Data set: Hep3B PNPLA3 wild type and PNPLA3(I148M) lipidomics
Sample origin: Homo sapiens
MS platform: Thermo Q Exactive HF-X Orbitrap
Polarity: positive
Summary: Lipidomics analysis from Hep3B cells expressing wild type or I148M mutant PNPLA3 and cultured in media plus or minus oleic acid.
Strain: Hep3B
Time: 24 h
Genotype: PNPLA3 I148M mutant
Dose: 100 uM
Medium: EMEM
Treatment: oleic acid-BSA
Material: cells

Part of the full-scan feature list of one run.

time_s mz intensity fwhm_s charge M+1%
1219 892.9461 3.0e6 8 - -
1219 225.1960 2.6e6 5 - -
1220 1755.5369 3.2e6 4 - -
1220 930.8148 3.7e6 10 1 58
1220 1738.5029 2.3e6 5 - -
1221 895.7151 3.4e6 7 - -
1221 313.3212 2.2e6 10 - -
1222 1693.5219 4.5e6 12 1 130
1222 1763.5128 3.5e6 6 1 53
1222 860.7683 3.5e6 8 - -
1222 687.6300 2.2e6 17 - -
1222 1762.5078 1.8e6 5 - -
1222 863.8365 1.7e6 4 - -
1223 1668.5121 2.3e6 6 - -
1224 909.7862 6.4e6 5 1 75
1224 1026.8458 4.5e6 3 1 83
1224 982.8414 4.1e6 6 - -
1224 947.7447 3.0e6 6 - -
1224 918.6212 2.5e6 3 - -
1224 1788.5236 2.5e6 4 1 106
1224 702.6514 2.4e6 21 - -
1224 666.6014 2.2e6 20 - -
1224 231.6998 1.8e6 3 - -
1224 231.7062 1.7e6 5 - -
1224 231.9509 1.5e6 3 - -
1225 883.7740 5.4e6 6 1 65
1225 956.8264 4.6e6 6 1 64
1225 921.7304 3.6e6 4 - -
1225 990.8499 2.4e6 12 - -
1226 526.4309 1.7e6 16 - -
1227 684.6119 2.3e6 21 - -
1227 384.3256 1.5e6 20 - -
1228 1719.5388 7.7e6 10 1 135
1228 944.8276 4.9e6 7 - -
1228 1847.5998 3.2e6 6 1 131
1228 909.7303 3.0e6 5 - -
1228 881.1047 1.6e6 4 - -
1229 1821.5860 4.9e6 6 1 109
1229 883.7157 3.4e6 6 1 64
1229 1795.5691 4.5e6 7 1 90
1229 918.8110 4.3e6 5 1 66
1229 1713.4986 2.8e6 4 - -
1229 855.4218 2.5e6 7 - -
1229 870.2450 2.5e6 5 - -
1229 215.6925 1.8e6 5 - -
1229 215.6981 1.7e6 5 - -
1229 614.4833 1.7e6 12 - -
1229 1803.5445 1.7e6 7 - -
1230 1655.5070 7.2e6 4 1 127
1230 667.6125 3.6e6 21 1 58
1231 841.7260 6.1e6 5 1 76
1231 1770.5573 4.0e6 4 - -
1231 1860.6013 3.6e6 5 - -
1231 1777.5274 2.6e6 8 - -
1231 274.2737 2.5e6 20 - -
1231 723.6003 2.2e6 18 - -
1231 1885.6169 2.0e6 8 - -
1231 592.5369 1.6e6 5 - -
1231 963.9073 1.5e6 13 - -
1232 1861.6166 8.1e6 9 - -
1232 931.7732 6.6e6 5 - -
1232 955.7787 2.8e6 9 - -
1232 700.6062 1.6e6 8 - -
1233 657.5924 3.5e6 22 - -
1233 746.6598 1.6e6 18 - -
1234 999.7785 7.6e6 5 1 44
1234 683.6082 4.1e6 23 - -
1234 1886.6198 2.7e6 9 - -
1234 1826.6105 2.7e6 12 - -
1234 1912.6364 2.4e6 5 - -
1234 1875.6298 2.3e6 5 1 139
1234 985.8814 2.2e6 20 - -
1234 244.9655 1.6e6 3 - -
1235 1034.8732 6.4e6 4 1 78
1235 969.9549 5.5e6 4 - -
1235 1849.6168 4.7e6 5 1 146
1235 988.8817 3.8e6 4 - -
1235 1020.8900 2.9e6 3 - -
1235 244.7073 2.5e6 5 - -
1235 244.7144 2.1e6 5 - -
1235 978.2794 2.1e6 4 - -
1235 238.2036 2.0e6 9 - -
1235 1019.8776 1.9e6 4 - -
1235 244.9583 1.6e6 4 - -
1236 665.5974 3.4e6 22 - -
1236 718.6460 2.6e6 10 - -
1236 994.8714 2.6e6 4 - -
1236 993.8617 2.4e6 7 - -
1236 961.4891 2.3e6 9 - -
1236 979.3947 1.7e6 4 - -
1236 482.4049 1.5e6 10 - -
1237 935.8052 6.9e6 5 1 56
1237 973.7630 5.2e6 5 1 58
1237 1008.8576 4.9e6 5 1 54
1237 654.5533 4.8e6 5 - -
1237 944.2899 2.7e6 9 - -
1237 238.2105 1.6e6 5 - -
1238 683.6562 1.9e6 18 - -
1239 824.7686 6.3e6 4 - -
1239 966.8470 3.9e6 4 1 78
1239 665.6546 3.5e6 25 - -
1239 959.8453 4.6e6 4 - -
1239 958.8409 4.3e6 6 - -
1239 944.8595 3.2e6 12 - -
1240 886.7952 4.0e6 5 - -
1241 225.7064 5.2e6 7 - -
1241 225.6996 5.1e6 6 - -
1241 225.9568 3.0e6 7 - -
1241 225.8278 2.4e6 4 - -
1242 1786.5893 8.0e6 5 - -
1242 225.9505 3.8e6 6 - -
1242 302.7937 3.0e6 13 - -
1243 1785.5828 4.5e6 10 - -
1243 302.7893 2.4e6 34 - -
1244 214.3491 7.8e6 10 - -
1244 859.7712 3.0e6 5 - -
1245 214.3513 7.2e6 15 - -
1245 219.4527 2.8e6 7 - -
1245 219.4474 2.7e6 5 - -
1246 870.2502 5.5e6 6 - -
1246 219.1961 3.7e6 7 - -
1246 219.2021 2.9e6 7 - -
1247 575.5029 8.0e6 7 1 37
1247 843.5752 5.7e6 5 - -
1247 631.5647 5.1e6 9 - -
1247 858.0888 5.1e6 5 - -
1247 212.6978 2.5e6 5 - -
1248 549.4880 7.9e6 6 1 50
1248 523.4725 5.7e6 6 - -
1248 1056.8948 3.1e6 5 - -
1248 1741.5269 2.1e6 5 - -
1249 992.8650 6.3e6 5 1 59
1249 1715.5097 4.8e6 4 - -
1249 1030.8816 4.1e6 5 1 93
1250 601.5192 6.2e6 4 - -
1250 1697.5555 5.7e6 4 1 130
1250 1723.5695 5.4e6 6 1 147
1250 959.8532 2.0e6 9 - -
1251 1749.5845 8.1e6 6 1 139
1251 923.7456 2.9e6 6 - -
1252 1839.6309 6.5e6 7 1 165
1253 869.7584 4.4e6 4 - -
1253 655.5659 3.4e6 9 1 45
1253 684.6113 2.7e6 20 - -
1254 681.5813 5.9e6 5 - -
1254 934.7907 5.4e6 6 1 30
1254 1865.6475 5.4e6 7 1 109
1254 1917.6778 4.0e6 3 1 137
1254 1036.8888 3.3e6 3 - -
1254 963.8372 2.4e6 3 - -
1254 949.7612 2.0e6 7 - -
1254 614.4836 1.6e6 6 - -
1254 419.3152 1.5e6 13 - -
1255 959.8028 6.1e6 14 1 64
1255 862.7854 5.8e6 5 1 64
1255 1879.6627 5.4e6 5 1 143
1255 1891.6639 5.3e6 5 1 125
1255 933.7881 5.2e6 11 - -
1255 627.5350 2.4e6 5 - -
1255 704.6297 1.6e6 16 - -
1255 703.6545 1.1e6 14 - -
1256 1853.6479 7.5e6 9 1 156
1256 1816.6344 6.3e6 5 1 64
1256 690.6188 4.5e6 5 - -
1256 972.8590 2.7e6 5 1 58
1256 683.6574 1.9e6 16 - -
1256 975.7764 1.8e6 14 - -
1256 938.7637 1.7e6 5 - -
1256 937.7626 1.6e6 4 - -
1256 701.6545 1.5e6 10 - -
1257 1801.6165 8.0e6 8 1 140
1257 632.5694 1.5e6 4 - -
1257 282.2788 1.1e6 11 - -
1257 891.7169 4.5e6 5 - -
1257 898.6411 3.0e6 5 - -
1257 883.0931 3.0e6 5 - -
1257 884.0833 2.2e6 4 - -
1257 589.5186 2.2e6 9 - -
1257 1563.4022 2.2e6 5 - -
1257 899.6572 2.0e6 4 - -
1257 222.7000 2.0e6 5 - -
1257 222.7062 1.5e6 5 - -
1257 1565.4120 1.2e6 5 - -
1258 946.8403 8.0e6 5 1 47
1258 911.7452 4.7e6 6 1 69
1258 891.9025 3.4e6 4 - -
1258 699.6031 3.1e6 21 - -
1258 1769.5591 2.2e6 5 - -
1258 1742.5423 2.0e6 4 1 122
1258 658.5960 1.6e6 13 - -
1258 1589.4159 1.5e6 6 1 108
1259 313.3209 2.4e6 38 - -
1259 1906.6809 1.3e6 6 - -
1259 512.4159 1.1e6 7 - -
1259 1859.6078 1.1e6 5 - -
1259 216.4469 1.1e6 4 - -
1260 920.8250 5.5e6 5 1 68
1260 716.6326 5.0e6 5 1 46
1260 885.7309 4.4e6 5 1 66
1260 563.5027 4.1e6 8 1 40
